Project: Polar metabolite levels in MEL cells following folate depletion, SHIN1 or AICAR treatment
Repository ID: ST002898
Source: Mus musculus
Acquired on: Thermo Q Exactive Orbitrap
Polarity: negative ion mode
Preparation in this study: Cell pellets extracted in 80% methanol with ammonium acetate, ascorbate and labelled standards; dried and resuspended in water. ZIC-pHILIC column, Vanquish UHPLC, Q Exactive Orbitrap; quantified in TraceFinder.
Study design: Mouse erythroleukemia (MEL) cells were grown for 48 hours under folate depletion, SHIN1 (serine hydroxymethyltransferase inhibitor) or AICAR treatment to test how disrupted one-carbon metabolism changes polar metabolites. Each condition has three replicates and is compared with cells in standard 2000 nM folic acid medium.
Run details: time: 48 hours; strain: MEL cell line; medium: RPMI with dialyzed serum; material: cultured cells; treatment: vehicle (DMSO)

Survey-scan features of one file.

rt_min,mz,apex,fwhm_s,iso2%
5.43,232.924,3.8e5,9,-
5.43,116.035,2.6e5,86,-
5.43,170.046,2.3e5,39,-
5.43,81.046,1.9e5,17,-
5.43,154.947,1.8e5,7,-
5.43,169.098,1.5e5,73,-
5.43,231.062,1.1e5,22,-
5.43,212.056,1.1e5,62,-
5.43,173.026,1.1e5,14,-
5.43,164.056,1.1e5,56,-
5.43,245.011,9.7e4,13,-
5.43,244.051,9.7e4,10,-
5.43,363.056,9.3e4,66,-
5.43,264.072,9.1e4,47,-
5.43,376.052,8.4e4,32,-
5.43,248.077,7.5e4,27,-
5.43,313.067,7.1e4,58,-
5.43,314.051,6.9e4,78,-
5.46,303.052,4.4e5,10,-
5.46,141.030,2.7e5,23,-
5.46,246.061,2.3e5,66,-
5.46,251.003,1.8e5,16,-
5.46,294.179,7.1e4,83,-
5.48,318.051,2.8e5,16,-
5.48,388.052,8.5e4,52,-
5.50,331.078,3.5e5,95,-
5.50,225.051,3.3e5,17,-
5.50,103.999,1.5e5,88,-
5.50,221.049,1.4e5,66,-
5.50,99.020,1.3e5,17,-
5.50,122.967,1.1e5,65,-
5.50,163.015,1.0e5,17,-
5.50,116.928,9.3e4,96,-
5.50,244.063,7.1e4,22,-
5.53,100.985,5.9e5,120,-
5.53,185.056,2.4e5,43,-
5.53,214.083,1.8e5,48,-
5.53,247.045,1.2e5,53,-
5.55,116.959,1.5e5,86,-
5.57,182.057,9.3e5,17,-
5.57,270.025,2.0e5,39,-
5.57,193.071,1.3e5,16,-
5.57,211.024,1.1e5,53,-
5.60,318.063,3.5e5,40,-
5.60,136.101,3.0e5,17,-
5.60,157.062,1.8e5,16,-
5.60,257.089,1.2e5,17,-
5.60,89.021,1.0e5,16,-
5.60,239.140,1.0e5,81,-
5.60,224.043,8.4e4,11,-
5.62,294.993,2.9e5,53,-
5.62,242.015,1.0e5,29,-
5.62,154.051,9.6e4,79,-
5.62,316.031,8.2e4,55,-
5.62,228.099,8.1e4,20,-
5.62,170.009,7.9e4,53,-
5.62,362.072,7.6e4,86,-
5.62,313.041,6.9e4,42,-
5.65,293.051,5.1e5,59,-
5.65,256.046,3.0e5,58,-
5.65,232.046,2.3e5,20,-
5.65,293.997,7.4e4,55,-
5.67,127.003,3.1e5,56,-
5.67,372.971,1.6e5,39,-
5.67,158.993,1.3e5,30,-
5.67,144.975,7.7e4,102,-
5.67,224.004,6.7e4,30,-
5.69,104.035,3.8e5,16,-
5.69,343.052,3.2e5,20,-
5.69,160.025,2.9e5,78,-
5.69,276.053,1.0e5,16,-
5.72,112.988,7.0e4,22,-
5.74,351.037,1.4e5,82,-
5.74,254.078,8.6e4,37,-
5.77,380.047,1.9e5,60,-
5.79,267.098,7.2e4,19,-
5.81,277.037,3.8e5,12,-
5.81,232.924,3.2e5,9,-
5.84,373.041,5.4e5,48,-
5.84,198.954,9.9e4,66,-
5.86,184.061,7.1e4,36,-
5.89,346.041,3.2e5,49,-
5.89,270.061,1.5e5,69,-
5.91,111.009,4.8e5,60,-
5.91,171.041,2.9e5,19,-
5.91,205.046,7.4e4,32,-
5.94,111.020,3.4e5,33,-
5.96,160.061,2.6e5,66,-
5.98,206.067,1.9e5,45,-
6.01,141.019,2.0e5,12,-
6.01,201.040,9.6e4,45,-
6.03,85.029,5.9e5,17,-
6.06,142.998,7.7e5,9,-
6.06,88.004,5.9e5,65,-
6.06,413.057,2.5e5,6,-
6.06,198.040,2.1e5,88,-
6.06,159.030,2.0e5,26,-
6.06,433.079,6.9e4,46,-
6.08,124.004,3.4e5,42,-
6.08,261.061,2.1e5,32,-
